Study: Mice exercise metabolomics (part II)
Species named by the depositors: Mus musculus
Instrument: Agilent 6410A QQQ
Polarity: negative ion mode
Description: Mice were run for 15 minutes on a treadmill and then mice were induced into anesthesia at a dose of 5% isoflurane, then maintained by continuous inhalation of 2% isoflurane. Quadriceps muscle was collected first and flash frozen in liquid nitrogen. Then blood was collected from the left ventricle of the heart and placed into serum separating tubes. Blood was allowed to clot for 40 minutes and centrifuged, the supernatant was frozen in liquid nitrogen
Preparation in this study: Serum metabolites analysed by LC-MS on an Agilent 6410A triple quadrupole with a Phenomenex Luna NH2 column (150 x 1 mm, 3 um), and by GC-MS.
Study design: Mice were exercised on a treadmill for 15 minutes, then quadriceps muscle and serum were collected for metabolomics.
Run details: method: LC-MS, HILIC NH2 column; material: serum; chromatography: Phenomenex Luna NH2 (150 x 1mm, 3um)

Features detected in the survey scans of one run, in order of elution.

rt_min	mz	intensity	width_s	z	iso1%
31.85	435.086	6.6e2	50	-	-
31.87	1031.977	1.0e3	9	-	-
31.87	121.031	9.9e2	11	-	-
31.87	1033.987	9.5e2	16	-	-
31.87	705.991	9.0e2	9	-	-
31.87	855.973	8.5e2	5	-	-
31.87	141.018	8.1e2	24	-	-
31.87	259.922	7.1e2	5	-	-
31.92	214.920	7.3e2	8	-	-
31.94	339.040	1.0e3	10	-	-
31.94	256.247	9.2e2	4	-	-
32.00	982.996	2.1e3	141	1	24
32.00	997.016	2.0e3	3	-	-
32.00	1031.980	9.9e2	20	-	-
32.00	234.004	7.8e2	6	-	-
32.00	855.982	7.2e2	7	-	-
32.02	265.150	1.2e3	129	-	-
32.02	230.988	9.6e2	13	-	-
32.02	271.085	7.4e2	9	-	-
32.04	233.000	1.2e3	13	-	-
32.04	292.894	9.8e2	9	-	-
32.05	234.924	1.7e3	22	-	-
32.05	173.960	7.9e2	21	-	-
32.05	180.996	6.6e2	15	-	-
32.07	195.813	1.7e3	18	-	-
32.07	396.866	9.2e2	41	-	-
32.07	332.920	8.2e2	13	-	-
32.09	193.056	1.8e3	5	-	-
32.09	212.931	7.0e2	26	-	-
32.10	194.908	2.1e3	27	-	-
32.10	136.938	1.2e3	102	-	-
32.10	364.890	1.0e3	21	-	-
32.10	289.910	8.0e2	7	-	-
32.10	214.916	7.7e2	9	-	-
32.10	253.014	6.8e2	7	-	-
32.10	198.955	6.8e2	29	-	-
32.12	272.885	1.5e3	93	-	-
32.12	256.237	1.1e3	9	-	-
32.12	129.092	9.0e2	15	-	-
32.12	330.978	8.7e2	17	-	-
